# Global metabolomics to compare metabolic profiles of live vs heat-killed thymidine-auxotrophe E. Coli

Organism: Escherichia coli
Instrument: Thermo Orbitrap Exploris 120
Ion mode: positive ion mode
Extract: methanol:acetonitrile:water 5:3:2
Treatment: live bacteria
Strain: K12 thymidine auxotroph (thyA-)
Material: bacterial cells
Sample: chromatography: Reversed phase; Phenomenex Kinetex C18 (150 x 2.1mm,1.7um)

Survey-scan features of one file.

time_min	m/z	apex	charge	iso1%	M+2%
2.65	226.951	1.5e6	-	-	-
2.67	112.018	2.2e6	-	-	-
2.67	85.076	1.9e6	1	3	-
2.68	111.020	6.4e6	-	-	-
2.68	112.018	2.4e6	-	-	-
2.72	226.951	1.3e6	-	-	-
2.74	99.055	8.0e5	-	-	-
2.74	226.951	1.3e6	-	-	-
2.76	130.159	1.7e6	-	-	-
2.76	102.128	1.1e6	-	-	-
2.79	111.020	7.0e6	-	-	-
2.79	664.492	1.3e6	1	39	-
2.79	99.512	9.0e5	-	-	-
2.82	83.061	1.7e6	-	-	-
2.82	99.056	9.3e5	1	4	-
2.82	110.020	1.7e6	-	-	-
2.83	102.128	1.5e6	-	-	-
2.83	99.512	8.6e5	-	-	-
2.84	186.981	8.0e5	-	-	-
2.84	131.534	1.3e6	-	-	-
2.85	99.055	9.5e5	-	-	-
2.86	112.018	2.8e6	-	-	-
2.87	102.128	1.5e6	-	-	-
2.88	186.981	8.0e5	-	-	-
2.89	83.061	2.1e6	-	-	-
2.89	85.076	2.0e6	-	-	-
2.89	112.018	2.7e6	-	-	-
2.89	184.986	2.1e6	1	6	-
2.89	130.159	1.9e6	-	-	-
2.89	110.020	1.9e6	-	-	-
2.89	153.139	1.3e6	-	-	-
2.90	690.507	9.4e6	1	42	10
2.90	712.489	2.5e6	1	42	-
2.90	213.142	8.8e5	-	-	-
2.90	124.087	3.2e6	-	-	-
2.90	81.045	1.9e6	-	-	-
2.90	99.055	1.6e6	1	4	-
2.90	113.071	1.6e6	-	-	-
2.91	130.159	1.7e6	-	-	-
2.92	111.020	6.3e6	-	-	-
2.92	69.045	1.7e6	1	2	-
2.92	186.981	8.2e5	-	-	-
2.93	85.076	2.7e6	-	-	-
2.93	99.055	1.0e6	-	-	-
2.93	110.071	8.5e5	-	-	-
2.97	111.020	5.8e6	-	-	-
2.98	83.061	1.8e6	-	-	-
2.99	85.076	2.3e6	-	-	-
2.99	99.055	1.1e6	-	-	-
3.00	111.020	5.7e6	-	-	-
3.00	112.018	2.2e6	-	-	-
3.00	69.045	1.5e6	-	-	-
3.01	124.087	2.4e6	-	-	-
3.02	716.523	1.7e6	1	38	-
3.02	111.020	5.1e6	-	-	-
3.05	144.982	2.5e6	-	-	-
3.05	102.128	1.5e6	-	-	-
3.05	150.128	1.4e6	-	-	-
3.05	153.139	1.3e6	-	-	-
3.07	112.018	1.9e6	-	-	-
3.08	102.128	1.4e6	-	-	-
3.09	213.142	8.6e5	-	-	-
3.10	111.020	4.8e6	1	0	-
3.10	112.018	1.9e6	-	-	-
3.11	69.045	1.6e6	-	-	-
3.11	102.128	1.4e6	-	-	-
3.11	153.139	1.4e6	-	-	-
3.11	74.096	1.3e6	-	-	-
3.12	99.055	1.1e6	-	-	-
3.13	97.076	9.1e5	1	4	-
3.14	102.128	1.4e6	-	-	-
3.15	85.076	2.7e6	1	3	-
3.15	99.055	1.3e6	-	-	-
3.15	124.087	3.6e6	-	-	-
3.15	110.071	9.1e5	-	-	-
3.15	83.061	1.9e6	-	-	-
3.16	81.045	2.1e6	-	-	-
3.17	226.951	7.9e5	-	-	-
3.17	537.395	5.7e6	1	33	4
3.17	111.020	4.5e6	-	-	-
3.17	130.159	2.0e6	-	-	-
3.17	102.128	1.5e6	-	-	-
3.17	532.440	9.0e5	1	30	4
3.19	124.087	3.3e6	-	-	-
3.19	126.103	8.4e5	-	-	-
3.19	111.020	4.3e6	1	1	-
3.20	226.951	8.8e5	-	-	-
3.22	83.061	2.1e6	-	-	-
3.22	99.055	1.6e6	-	-	-
3.22	113.071	1.5e6	1	7	-
3.22	110.071	9.2e5	-	-	-
3.22	102.128	1.4e6	-	-	-
3.24	409.183	1.5e6	1	16	18
3.29	112.018	1.6e6	-	-	-
3.29	102.128	1.4e6	-	-	-
3.29	153.139	1.4e6	-	-	-
3.30	83.061	1.8e6	-	-	-
3.32	111.020	4.2e6	-	-	-
3.32	102.128	1.4e6	-	-	-
3.33	153.139	1.3e6	-	-	-
